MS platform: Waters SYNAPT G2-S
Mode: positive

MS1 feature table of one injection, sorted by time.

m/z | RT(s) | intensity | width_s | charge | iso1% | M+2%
701.414 | 1282 | 5.2e2 | 28 | - | - | -
367.155 | 1282 | 3.9e2 | 73 | - | - | -
319.283 | 1282 | 3.4e2 | 60 | - | - | -
633.109 | 1282 | 2.8e2 | 78 | - | - | -
135.118 | 1282 | 2.5e2 | 20 | - | - | -
453.208 | 1286 | 1.1e3 | 113 | - | - | -
708.128 | 1286 | 8.1e2 | 118 | - | - | -
512.415 | 1286 | 5.6e2 | 60 | - | - | -
221.083 | 1286 | 4.2e2 | 28 | - | - | -
570.595 | 1286 | 3.8e2 | 70 | - | - | -
561.376 | 1286 | 3.7e2 | 80 | - | - | -
694.182 | 1286 | 3.0e2 | 28 | - | - | -
632.111 | 1286 | 2.9e2 | 28 | - | - | -
311.268 | 1286 | 2.9e2 | 65 | - | - | -
546.399 | 1286 | 2.3e2 | 45 | - | - | -
139.915 | 1290 | 6.2e2 | 141 | - | - | -
439.197 | 1290 | 4.2e2 | 33 | - | - | -
149.045 | 1290 | 4.0e2 | 113 | - | - | -
547.361 | 1290 | 3.3e2 | 37 | - | - | -
373.220 | 1290 | 3.3e2 | 45 | - | - | -
431.088 | 1290 | 3.1e2 | 57 | - | - | -
319.136 | 1290 | 2.5e2 | 28 | - | - | -
189.113 | 1290 | 2.4e2 | 35 | - | - | -
227.202 | 1290 | 2.3e2 | 28 | - | - | -
222.170 | 1294 | 5.0e2 | 161 | - | - | -
374.341 | 1294 | 4.8e2 | 97 | - | - | -
787.598 | 1294 | 4.4e2 | 153 | - | - | -
407.335 | 1294 | 4.2e2 | 88 | - | - | -
170.128 | 1294 | 4.1e2 | 52 | - | - | -
389.252 | 1294 | 3.8e2 | 110 | - | - | -
250.190 | 1294 | 3.6e2 | 101 | - | - | -
187.125 | 1294 | 3.4e2 | 73 | - | - | -
119.088 | 1299 | 4.2e2 | 81 | - | - | -
322.214 | 1299 | 3.6e2 | 60 | - | - | -
845.691 | 1299 | 3.3e2 | 40 | - | - | -
135.080 | 1299 | 2.7e2 | 33 | - | - | -
154.123 | 1299 | 2.4e2 | 37 | - | - | -
689.189 | 1302 | 5.6e2 | 157 | - | - | -
401.265 | 1302 | 5.1e2 | 130 | - | - | -
461.195 | 1302 | 4.3e2 | 186 | - | - | -
